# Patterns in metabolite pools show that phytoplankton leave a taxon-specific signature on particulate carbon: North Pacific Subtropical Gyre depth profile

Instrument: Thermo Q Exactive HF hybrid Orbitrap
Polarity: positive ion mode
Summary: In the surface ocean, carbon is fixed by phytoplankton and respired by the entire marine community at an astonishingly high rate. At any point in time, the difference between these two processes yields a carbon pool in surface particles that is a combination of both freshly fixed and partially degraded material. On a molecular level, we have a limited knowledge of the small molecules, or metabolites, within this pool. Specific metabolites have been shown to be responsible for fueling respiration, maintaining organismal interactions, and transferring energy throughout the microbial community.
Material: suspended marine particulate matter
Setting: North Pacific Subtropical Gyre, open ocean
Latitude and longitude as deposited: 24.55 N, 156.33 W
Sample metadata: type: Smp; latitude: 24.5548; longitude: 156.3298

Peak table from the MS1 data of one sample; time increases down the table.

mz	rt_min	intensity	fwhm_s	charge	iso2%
192.062	13.17	9.5e4	476	-	-
118.069	13.17	4.4e4	14	-	-
111.021	13.18	1.9e5	8	-	-
111.021	13.23	1.8e5	2	-	-
156.991	13.23	5.9e4	5	-	-
111.021	13.28	1.9e5	24	-	-
809.579	13.28	4.2e4	4	2	-
156.991	13.31	5.3e4	3	-	-
156.991	13.40	5.0e4	3	-	-
118.069	13.46	4.1e4	10	-	-
156.991	13.47	5.2e4	9	-	-
419.316	13.49	4.1e4	10	1	-
453.422	13.60	1.0e5	3	1	-
434.405	13.60	6.8e4	3	-	-
702.214	13.69	4.5e4	3	1	48
111.021	13.71	1.6e5	16	-	-
477.294	13.80	5.4e4	3	1	-
531.409	13.89	8.1e4	3	1	-
111.021	14.01	1.3e5	8	-	-
394.405	14.04	4.2e4	3	1	-
111.021	14.06	1.3e5	5	-	-
111.021	14.10	1.3e5	16	-	-
368.425	14.10	1.2e5	6	1	-
111.021	14.12	1.2e5	1	-	-
453.422	14.19	4.4e5	3	1	4
434.405	14.19	2.1e5	3	-	-
432.392	14.19	8.7e4	3	1	-
171.129	14.19	4.5e4	3	-	-
452.415	14.19	4.2e4	4	-	-
118.069	14.19	4.1e4	5	-	-
118.068	14.25	4.1e4	3	-	-
536.166	14.30	6.4e4	3	1	26
111.021	14.35	1.2e5	3	-	-
111.021	14.40	1.2e5	2	-	-
111.021	14.43	1.1e5	4	-	-
543.544	14.44	9.6e4	4	1	8
582.594	14.44	6.3e4	5	1	9
559.518	14.44	7.0e4	6	1	8
111.021	14.52	1.1e5	4	-	-
111.021	14.57	1.1e5	8	-	-
571.576	14.80	8.3e4	6	1	10
565.568	14.81	5.9e5	6	1	7
587.549	14.81	6.9e4	7	1	9
610.625	14.81	5.9e4	6	1	-
111.021	14.82	1.0e5	13	-	-
663.455	14.91	3.3e5	3	1	11
680.481	14.91	8.3e4	3	1	11
708.513	14.92	1.3e5	3	1	14
111.021	14.96	9.5e4	4	-	-
111.021	15.11	8.9e4	8	-	-
216.096	15.11	4.2e4	7	-	-
593.599	15.12	1.4e5	7	1	10
105.045	15.18	6.2e4	397	-	-
216.095	15.46	3.9e4	11	-	-
182.033	15.84	1.0e5	339	1	45
94.546	16.60	5.5e4	31	-	-
123.092	16.98	5.9e4	201	-	-
102.128	16.99	4.4e4	207	-	-
94.547	17.00	4.0e4	30	-	-
94.546	17.04	4.1e4	8	-	-
247.167	17.07	5.5e4	219	-	-
94.547	17.15	4.0e4	10	-	-
94.547	17.22	4.0e4	9	-	-
104.108	17.38	8.2e4	90	-	-
225.196	17.51	7.8e4	153	-	-
115.558	17.70	4.4e4	33	-	-
131.534	17.72	2.2e5	29	-	-
109.023	17.72	6.7e4	30	-	-
200.147	17.73	2.0e5	152	1	-
205.017	17.73	1.5e5	30	-	-
94.546	17.73	6.8e4	34	-	-
111.021	17.74	1.3e5	30	-	-
132.531	17.75	8.8e4	28	-	-
114.559	17.77	2.5e5	36	-	-
110.522	17.77	9.0e4	31	-	-
210.088	17.78	4.0e4	92	-	-
181.015	17.79	5.9e4	30	-	-
139.988	17.79	5.7e4	29	-	-
112.018	17.79	5.5e4	28	-	-
94.066	17.85	2.1e5	153	1	-
94.547	17.85	4.2e4	32	-	-
445.241	17.87	4.6e4	72	-	-
387.199	17.88	6.0e4	71	-	-
309.131	17.88	4.4e4	60	-	-
329.157	17.88	4.1e4	73	-	-
182.985	17.94	7.7e4	27	-	-
249.111	17.94	5.9e4	63	1	-
162.043	17.95	2.5e5	112	1	-
425.288	17.95	4.3e4	53	1	-
144.982	17.96	3.8e5	34	-	-
146.981	17.96	1.7e5	34	-	-
126.103	17.97	5.7e4	1	-	-
190.085	17.98	4.7e4	1	-	-
100.076	17.99	1.6e5	2	-	-
113.054	18.00	2.8e5	2	-	-
